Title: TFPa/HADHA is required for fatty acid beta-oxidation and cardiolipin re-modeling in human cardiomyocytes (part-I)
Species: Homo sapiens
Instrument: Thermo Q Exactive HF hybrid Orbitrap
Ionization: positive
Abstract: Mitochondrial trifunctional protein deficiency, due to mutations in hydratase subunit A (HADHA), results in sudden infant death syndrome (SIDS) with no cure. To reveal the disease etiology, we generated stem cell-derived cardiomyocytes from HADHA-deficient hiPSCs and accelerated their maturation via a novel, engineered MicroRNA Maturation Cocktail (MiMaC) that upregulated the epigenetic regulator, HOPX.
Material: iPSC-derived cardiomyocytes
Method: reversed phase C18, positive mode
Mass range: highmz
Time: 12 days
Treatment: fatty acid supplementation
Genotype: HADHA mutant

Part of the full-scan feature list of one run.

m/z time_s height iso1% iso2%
1632.3970 561 5.7e4 - -
1537.4256 561 5.0e4 204 -
1600.9024 561 4.9e4 - -
1664.8862 561 4.6e4 - -
1594.8921 561 4.6e4 - -
1564.8918 561 4.6e4 - -
1640.8775 561 4.5e4 - -
1581.4105 561 4.4e4 64 64
1567.9107 561 4.3e4 - -
1566.4101 561 4.3e4 - -
1606.9078 561 4.3e4 - -
1601.9145 561 2.4e5 138 102
1560.9296 561 2.1e5 - -
1533.9677 561 1.7e5 32 -
1458.0241 561 1.2e5 43 42
1439.9950 561 1.2e5 - -
1523.4813 561 1.1e5 - -
1619.8852 561 8.8e4 - -
1539.9425 561 8.7e4 69 93
1573.4361 561 8.7e4 101 50
1717.8294 561 8.3e4 94 100
1461.9783 561 8.1e4 - -
1602.4166 561 7.8e4 109 78
1686.8950 561 6.7e4 - -
1721.8340 561 6.1e4 - -
1641.9050 561 5.9e4 59 94
1587.9206 561 5.3e4 - -
1606.8853 561 5.3e4 - -
1690.8519 561 4.8e4 - -
1691.8123 561 4.8e4 94 -
1677.8420 561 4.5e4 86 -
1574.9367 561 4.4e4 98 -
1463.9884 561 4.2e4 - -
1462.9807 562 6.7e4 - -
1649.8665 562 4.8e4 - -
1699.3906 562 4.4e4 - -
1648.3673 564 6.1e4 96 -
1466.0120 564 4.8e4 - -
1546.4693 565 4.9e4 - -
1557.4715 565 4.0e4 - -
1685.8966 565 4.3e4 - -
1397.9457 566 5.4e4 91 -
1547.9922 566 2.8e5 83 46
1569.9769 566 1.7e5 101 49
1627.9358 566 6.7e4 131 -
1510.9710 566 4.6e4 - -
1521.0526 566 6.7e5 88 42
1526.0087 566 5.8e5 91 45
1674.3842 566 6.6e4 93 62
1445.9397 567 1.5e5 97 -
1467.9218 567 1.0e5 94 -
1507.0357 567 9.6e4 23 -
1392.9910 567 5.4e4 81 -
1750.4196 567 4.2e4 110 -
1612.8541 568 4.0e4 - -
1778.4394 568 4.1e4 - -
1471.9549 569 5.6e5 - -
1551.8974 569 1.2e5 - -
1610.8596 569 6.8e4 75 -
1459.4524 569 4.4e4 48 -
1552.8996 570 1.3e5 - -
1535.4704 570 4.2e4 - -
1472.9587 570 5.2e5 - -
1423.9616 570 4.0e5 86 -
1483.9523 570 1.3e5 101 -
1505.9398 570 9.8e4 - -
1554.9051 570 9.6e4 77 -
1565.4097 570 7.1e4 111 -
1694.8304 570 6.7e4 - -
1664.8884 570 5.3e4 - -
1606.3867 570 4.7e4 131 -
1828.4577 570 4.4e4 - -
1493.9410 571 4.5e5 78 -
1507.4528 571 2.6e5 122 -
1486.4704 571 1.7e5 - -
1472.4544 571 1.1e5 92 71
1638.8757 571 9.3e4 - -
1607.8953 571 7.4e4 107 -
1375.9642 571 6.2e4 77 -
1482.4462 571 5.9e4 145 -
1728.4113 571 4.6e4 - -
1676.3754 571 4.3e4 - -
1401.9803 571 6.0e5 86 37
1419.0064 571 5.5e5 84 40
1496.4601 571 3.4e5 89 -
1548.9249 571 1.3e5 166 -
1593.8903 571 9.7e4 79 -
1552.0187 571 9.3e4 86 45
1726.4125 571 7.4e4 - -
1701.4031 571 6.5e4 - -
1557.9244 571 6.5e4 - -
1465.9344 571 6.1e4 - -
1529.4403 571 5.5e4 - -
1609.8867 571 5.4e4 - -
1584.9110 571 5.4e4 - -
1488.9259 571 5.2e4 - -
1637.3713 571 4.4e4 84 -
1658.8680 571 4.4e4 - -
1650.8809 571 4.4e4 151 -
1588.4167 571 4.3e4 - -
